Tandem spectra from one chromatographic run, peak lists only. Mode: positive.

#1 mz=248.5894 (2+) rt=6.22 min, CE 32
ProductMz  RA [%]
56.189     17
58.124     18
83.610     16
84.960     33
130.699    21
159.064    32
174.900    30
187.074    18
201.940    18
202.897    24
203.574    25
204.987    23
234.953    100
248.589    34

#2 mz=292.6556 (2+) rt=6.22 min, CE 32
ProductMz  RA [%]
51.104     6
84.961     5
86.097     49
88.040     11
110.072    33
117.353    6
141.103    10
156.077    77
156.103    12
183.114    9
186.910    6
201.123    100
202.126    9
218.868    9
219.506    6
219.869    10
220.881    9
225.100    18
229.119    9
243.108    38
246.576    5
261.888    17
275.142    8
277.919    11
338.179    8
356.196    31
500.943    5

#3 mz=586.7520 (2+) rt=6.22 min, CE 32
ProductMz  RA [%]
84.044     30
84.081     23
86.096     28
101.071    16
102.055    10
110.071    92
120.081    95
129.102    42
156.103    12
175.120    13
201.123    64
319.143    11
415.180    14
462.241    18
472.698    36
529.234    14
568.079    11
570.074    13
570.283    22
570.483    17
570.684    13
572.671    11
576.077    14
576.282    33
576.489    17
576.679    11
577.272    13
579.675    14
579.882    16
580.084    10
580.285    10
583.491    12
583.696    12
586.754    100
714.329    12
944.370    16

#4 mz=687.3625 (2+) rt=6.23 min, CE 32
ProductMz  RA [%]
110.071    2
120.080    4
129.103    19
141.103    2
166.087    3
185.093    1
197.103    2
214.126    2
217.083    1
222.123    2
240.133    3
261.062    5
277.120    2
279.074    1
314.134    1
335.096    5
354.180    1
423.199    1
479.216    2
493.144    1
540.302    1
567.803    1
569.310    1
590.825    2
604.826    5
605.319    2
613.831    3
678.353    2
678.859    2
687.363    100
782.426    2
805.423    5
867.516    2
895.514    2
933.511    2
1134.601   1

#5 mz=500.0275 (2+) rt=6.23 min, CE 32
ProductMz  RA [%]
69.909     52
70.066     95
84.044     58
84.081     81
86.096     58
90.044     50
100.948    56
107.087    49
110.071    100
112.113    48
129.103    93
302.791    62
367.202    59

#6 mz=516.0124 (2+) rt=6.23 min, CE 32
ProductMz  RA [%]
72.081     34
84.044     48
84.081     57
86.097     100
110.072    83
113.958    26
120.081    43
129.103    75
185.133    25
187.144    45
216.143    27
302.785    40
326.035    31

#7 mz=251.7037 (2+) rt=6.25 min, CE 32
ProductMz  RA [%]
58.065     6
70.066     1
71.086     1
81.069     1
84.081     22
98.096     4
105.071    1
110.097    2
112.112    33
113.115    2
122.096    1
129.138    1
131.619    2
138.626    6
139.129    1
148.113    3
151.122    1
157.119    5
187.113    2
188.969    6
205.125    2
205.163    2
206.981    10
214.170    14
214.672    2
218.980    5
223.176    9
223.675    3
236.992    8
237.910    1
237.991    2
242.701    1
251.704    100
374.274    2
391.295    27
392.303    6

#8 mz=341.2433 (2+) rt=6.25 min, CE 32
ProductMz  RA [%]
58.066     17
69.033     14
84.081     41
86.059     14
86.097     16
97.028     14
98.084     28
98.097     55
112.112    35
127.041    16
129.139    16
130.088    16
158.082    32
176.093    81
185.133    15
205.121    20
213.163    26
214.168    15
221.150    25
222.167    39
251.704    21
260.214    14
265.211    24
271.715    21
272.219    100
272.721    33
287.223    23
323.235    40
323.731    26
332.239    75
332.739    40
391.298    18
443.324    15
470.840    14
488.386    55
578.180    12

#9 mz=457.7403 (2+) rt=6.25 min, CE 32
ProductMz  RA [%]
70.065     23
74.060     7
84.044     10
84.080     26
86.097     30
102.055    14
110.072    64
112.112    9
120.065    15
120.081    100
129.103    44
138.069    7
166.087    38
195.087    24
201.123    10
226.159    6
227.140    21
255.135    9
266.686    7
267.135    8
310.678    13
341.670    13
353.495    7
370.158    7
384.214    34
384.717    16
394.213    7
398.208    21
452.572    8
457.737    48
540.306    11
567.787    10
604.816    28
648.343    8
782.749    7

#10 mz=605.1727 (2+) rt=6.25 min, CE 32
ProductMz  RA [%]
84.044     33
84.081     69
86.096     58
102.054    23
110.071    49
112.112    16
129.103    76
130.049    17
136.076    20
185.161    17
204.096    13
223.107    39
240.136    13
251.101    14
300.938    14
432.353    14
434.229    15
1187.366   100
1188.309   65

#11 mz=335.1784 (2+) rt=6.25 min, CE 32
ProductMz  RA [%]
84.081     6
91.055     5
107.049    16
110.071    18
112.113    7
119.050    25
123.044    43
147.044    29
156.077    5
159.049    8
160.088    4
165.055    29
174.972    6
210.606    4
212.988    4
219.015    7
220.135    9
237.021    5
261.062    41
271.162    7
279.070    7
280.167    25
280.668    7
289.175    22
289.680    5
303.172    47
303.669    17
312.176    100
312.677    33
317.220    5
326.173    24
326.253    7
326.674    11
332.224    15
350.235    19
450.254    4

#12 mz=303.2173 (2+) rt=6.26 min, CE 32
ProductMz  RA [%]
60.081     16
61.085     4
70.065     4
75.795     6
75.803     4
81.070     51
82.074     29
84.080     10
85.028     66
86.032     18
95.086     5
99.081     100
100.084    59
105.510    4
110.071    9
112.112    8
116.070    6
129.137    5
141.092    6
144.076    4
144.102    7
145.050    9
145.105    6
160.105    4
203.693    5
226.116    6
243.122    9
244.126    29
248.677    4
270.917    7
271.685    7
272.215    5
288.932    8
293.653    5
294.700    7
427.813    4

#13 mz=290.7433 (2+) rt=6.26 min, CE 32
ProductMz  RA [%]
56.540     15
58.065     63
69.071     13
84.081     89
112.112    100
120.080    19
129.139    15
195.867    13
202.872    15
208.881    26
218.868    86
219.407    13
220.883    33
234.905    17
244.696    44
253.703    64
266.593    15
281.695    87
282.235    83
282.732    42
452.346    54
520.467    15

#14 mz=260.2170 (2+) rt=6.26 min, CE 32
ProductMz  RA [%]
58.065     21
84.081     23
98.096     4
99.080     3
112.112    31
138.627    5
157.117    3
205.122    5
214.170    18
223.176    8
251.704    100
252.205    30
252.713    5
260.217    57
374.269    4
391.296    29
392.298    5
462.373    8

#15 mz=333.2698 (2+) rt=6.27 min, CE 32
ProductMz  RA [%]
58.066     11
84.081     32
98.084     39
98.097     25
100.076    7
110.097    11
112.113    26
127.039    7
158.082    15
176.092    30
200.173    10
214.169    18
221.151    14
223.176    35
223.677    12
224.186    6
250.180    24
252.712    8
272.721    19
273.225    100
273.727    37
279.227    14
288.230    11
293.727    7
294.230    17
296.230    7
301.085    8
303.231    9
319.096    9
324.242    33
324.745    19
325.251    7
376.285    10
393.313    11
445.343    7
490.399    23

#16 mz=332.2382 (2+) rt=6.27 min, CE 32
ProductMz  RA [%]
58.065     28
70.066     23
74.167     23
84.080     34
110.071    59
110.726    21
112.111    45
156.594    37
175.118    71
272.213    41
272.712    32
312.178    69
313.687    41
314.186    25
322.690    100

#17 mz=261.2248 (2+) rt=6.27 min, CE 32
ProductMz  RA [%]
58.065     20
84.081     22
98.097     4
112.112    27
144.128    4
201.181    7
215.177    9
224.183    10
252.206    5
252.712    100
253.213    30
261.225    60
303.232    4
336.254    3
376.286    6
393.311    25
394.314    5
464.384    9

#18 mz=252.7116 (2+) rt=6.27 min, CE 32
ProductMz  RA [%]
55.055     1
58.065     5
70.065     1
71.086     1
84.081     18
98.097     3
99.080     1
109.088    1
110.097    1
112.112    27
113.115    2
123.104    1
144.128    3
158.125    1
167.131    1
171.117    1
195.659    2
200.173    1
201.180    5
201.681    1
206.173    1
207.139    1
215.177    9
215.680    2
224.182    8
224.683    2
243.705    2
252.712    100
303.232    2
318.246    1
336.252    1
376.284    3
392.303    1
393.311    22
394.315    4

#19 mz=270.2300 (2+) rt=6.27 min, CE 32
ProductMz  RA [%]
50.148     11
52.339     11
58.066     40
77.953     11
83.086     13
84.081     48
98.096     23
112.112    76
113.117    12
129.139    24
149.648    32
150.148    33
158.160    48
158.662    51
202.668    36
211.179    14
252.712    58
256.907    19
261.223    47
261.718    60
262.217    18
270.230    100
376.682    11

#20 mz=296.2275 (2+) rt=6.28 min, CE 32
ProductMz  RA [%]
58.065     14
72.081     3
84.080     13
85.089     16
98.096     9
112.112    35
129.139    13
160.658    7
203.224    4
208.172    4
256.712    12
257.215    5
265.023    4
265.229    9
265.724    14
266.221    4
273.152    4
274.233    20
274.734    8
278.711    13
279.212    4
281.052    20
281.912    6
283.032    21
287.221    18
287.718    25
288.217    4
296.228    81
299.062    100
358.272    4
376.280    12
377.299    3

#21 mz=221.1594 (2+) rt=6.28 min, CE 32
ProductMz  RA [%]
62.534     29
66.650     30
84.081     36
84.960     76
90.977     100
112.112    58
129.139    50
156.110    28
161.012    76
163.006    37
175.005    41
179.023    30
193.001    28
204.123    98
208.978    44
399.465    30

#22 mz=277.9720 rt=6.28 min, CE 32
ProductMz  RA [%]
81.037     29
84.081     45
84.961     42
90.948     35
112.112    56
205.988    100
235.169    62

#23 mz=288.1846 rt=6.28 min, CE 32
ProductMz  RA [%]
79.052     4
80.091     5
84.081     16
90.043     4
99.044     12
111.863    4
112.112    6
199.100    6
231.134    5
238.134    5
288.184    100

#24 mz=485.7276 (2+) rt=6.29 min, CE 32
ProductMz  RA [%]
84.044     92
86.096     80
102.055    30
110.071    100
129.066    91
147.076    11
156.077    9
179.092    8
195.078    13
197.103    14
201.124    28
207.088    7
208.071    13
212.103    23
223.070    10
225.098    58
229.119    9
240.098    66
241.091    7
258.109    9
267.108    12
285.119    77
320.172    7
338.096    13
338.184    10
354.142    10
355.126    66
356.126    7
372.151    82
373.153    10
423.192    8
440.217    18
468.210    19
598.321    14
713.345    35
714.358    10

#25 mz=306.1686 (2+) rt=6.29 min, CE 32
ProductMz  RA [%]
57.546     6
80.226     6
84.081     12
84.434     6
86.097     100
88.895     6
98.115     6
106.586    7
110.071    46
117.285    6
130.067    8
141.103    14
159.090    8
170.447    6
175.421    7
213.099    72
216.050    11
219.870    7
226.086    9
237.134    12
259.209    8
263.902    8
274.181    9
288.187    11
312.169    16
329.531    6
423.214    7
498.237    15

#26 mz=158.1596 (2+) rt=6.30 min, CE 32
ProductMz  RA [%]
58.065     10
64.977     8
70.065     9
72.081     13
79.949     9
80.945     28
82.933     15
83.941     9
84.081     19
84.959     10
89.107     9
96.962     12
98.096     18
98.956     14
112.112    30
112.972    17
115.969    12
116.966    58
118.954    34
126.128    9
126.988    8
129.985    31
130.955    24
130.982    100
131.953    9
133.942    16
141.000    19
144.001    25
144.998    89
147.957    10
154.981    9
156.002    8
159.957    16
159.985    14
173.028    8
175.009    8

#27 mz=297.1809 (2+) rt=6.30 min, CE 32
ProductMz  RA [%]
73.047     3
265.020    6
266.990    3
281.051    21
283.031    20
299.062    100
300.063    6

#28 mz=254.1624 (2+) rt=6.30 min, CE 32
ProductMz  RA [%]
69.070     6
70.065     12
81.069     4
84.081     6
112.087    7
112.113    9
114.103    9
116.086    5
123.092    5
145.087    7
158.112    22
167.118    23
179.120    5
180.107    17
187.116    11
189.112    5
201.122    4
202.184    4
214.157    34
214.659    9
216.131    5
216.178    7
223.163    25
223.667    6
227.148    6
236.152    100
236.202    6
236.654    26
240.937    8
244.708    4
245.157    61
245.215    4
245.659    16
254.162    5
395.319    7
447.585    4

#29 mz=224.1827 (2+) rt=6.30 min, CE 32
ProductMz  RA [%]
201.180    5
208.033    6
215.177    8
224.182    5
226.043    100
227.041    14
228.022    9

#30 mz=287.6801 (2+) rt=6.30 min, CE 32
ProductMz  RA [%]
70.014     37
84.081     83
84.959     54
99.044     100
104.557    33
112.113    57
129.662    36
130.050    64
202.877    38
218.869    40
220.885    56
227.060    46
279.670    46

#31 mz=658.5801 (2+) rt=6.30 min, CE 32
ProductMz  RA [%]
110.071    100
120.080    90
129.103    100
130.050    69
147.078    42
167.300    36
197.412    28
204.089    40
302.813    36
623.811    49
637.326    39
637.573    38
649.566    46
653.831    62
654.075    45
654.317    53
783.396    49

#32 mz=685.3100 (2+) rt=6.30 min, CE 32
ProductMz  RA [%]
110.072    23
110.096    7
110.596    5
112.113    14
129.103    11
136.076    19
147.076    5
153.139    6
227.138    25
235.144    10
421.719    6
448.363    10
484.207    5
545.434    6
546.450    45
547.473    10
558.452    14
576.443    7
590.324    6
592.784    9
615.256    6
637.296    6
648.478    14
654.311    7
654.800    13
663.318    100
663.813    39
666.486    17

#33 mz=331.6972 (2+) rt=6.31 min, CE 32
ProductMz  RA [%]
84.081     56
90.967     43
110.072    62
112.112    59
138.337    47
312.180    51
317.024    100
377.456    43
393.821    43
519.921    47
542.638    46
595.264    42

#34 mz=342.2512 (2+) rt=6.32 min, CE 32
ProductMz  RA [%]
70.065     26
72.081     6
84.044     44
86.096     65
102.055    12
110.071    100
112.087    23
115.087    15
130.066    15
132.081    11
159.092    80
166.061    15
170.060    11
176.092    8
187.086    14
195.086    10
199.096    9
209.140    6
213.098    80
220.108    9
237.136    27
241.116    9
273.229    7
277.130    5
312.165    34
334.679    21
335.181    10
369.192    13
384.217    6
397.183    66
398.187    10
423.213    6
482.276    16
490.402    5
498.246    8
510.268    14

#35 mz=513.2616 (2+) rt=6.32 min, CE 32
ProductMz  RA [%]
72.081     9
83.060     3
86.096     4
110.071    100
111.075    3
112.087    5
115.087    4
130.065    6
159.092    11
195.087    5
213.098    36
241.081    4
380.157    4
397.180    4
415.193    10
448.742    5
461.749    6
475.745    11
476.246    4
504.258    9
504.758    6
513.262    96
686.362    6
714.358    11
785.431    12
786.449    3
813.426    17
814.426    5

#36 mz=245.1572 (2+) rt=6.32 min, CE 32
ProductMz  RA [%]
70.065     17
84.960     4
98.060     4
104.107    3
114.103    4
120.081    17
136.905    3
149.109    3
154.074    4
158.113    8
164.900    9
167.119    5
180.108    4
183.912    20
187.116    5
199.944    6
201.922    7
203.944    3
212.945    3
213.959    8
214.158    9
217.132    4
217.954    9
218.870    10
220.884    5
227.085    100
227.139    3
231.970    4
236.152    33
236.654    9

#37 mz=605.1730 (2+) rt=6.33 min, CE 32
ProductMz  RA [%]
84.044     19
84.081     16
86.096     100
101.071    14
102.055    5
105.065    6
106.049    6
110.072    22
129.102    19
136.076    22
142.123    11
157.097    9
185.092    5
187.145    31
197.129    20
215.140    22
216.099    12
217.082    5
223.109    14
310.209    8
605.165    65
656.985    5
662.302    5
662.640    6
691.653    10
691.978    9
697.321    40
697.654    41
697.986    25
698.321    9
729.363    5
735.024    8
735.348    13
735.685    9
1045.976   5
1187.347   10

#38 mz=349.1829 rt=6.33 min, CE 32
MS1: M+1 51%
ProductMz  RA [%]
70.066     3
84.081     5
93.985     3
110.072    4
112.112    6
159.091    7
239.037    3
261.064    4
349.183    100

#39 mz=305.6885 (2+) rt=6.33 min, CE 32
ProductMz  RA [%]
52.700     16
58.488     15
76.324     20
84.081     27
112.112    24
202.716    17
202.873    45
218.868    82
219.868    42
220.885    37
259.143    100
259.897    18
260.147    17
291.937    19

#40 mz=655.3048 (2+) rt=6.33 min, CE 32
ProductMz  RA [%]
101.070    8
102.056    8
110.072    100
126.090    5
129.102    24
130.047    5
136.076    23
156.080    6
159.046    7
159.092    7
185.166    17
195.086    9
201.125    7
216.103    5
235.146    15
542.273    6
641.306    6
646.810    8
655.310    97
910.468    6
1144.190   6

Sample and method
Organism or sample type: Homo sapiens
MS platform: Thermo Q Exactive HF-X Orbitrap
Preparation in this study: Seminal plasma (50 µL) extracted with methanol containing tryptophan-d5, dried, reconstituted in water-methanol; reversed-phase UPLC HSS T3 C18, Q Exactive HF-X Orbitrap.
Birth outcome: Not-live birth
Material: seminal plasma
Clinical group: low semen quality
Run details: seminal quality: LSQ
Title: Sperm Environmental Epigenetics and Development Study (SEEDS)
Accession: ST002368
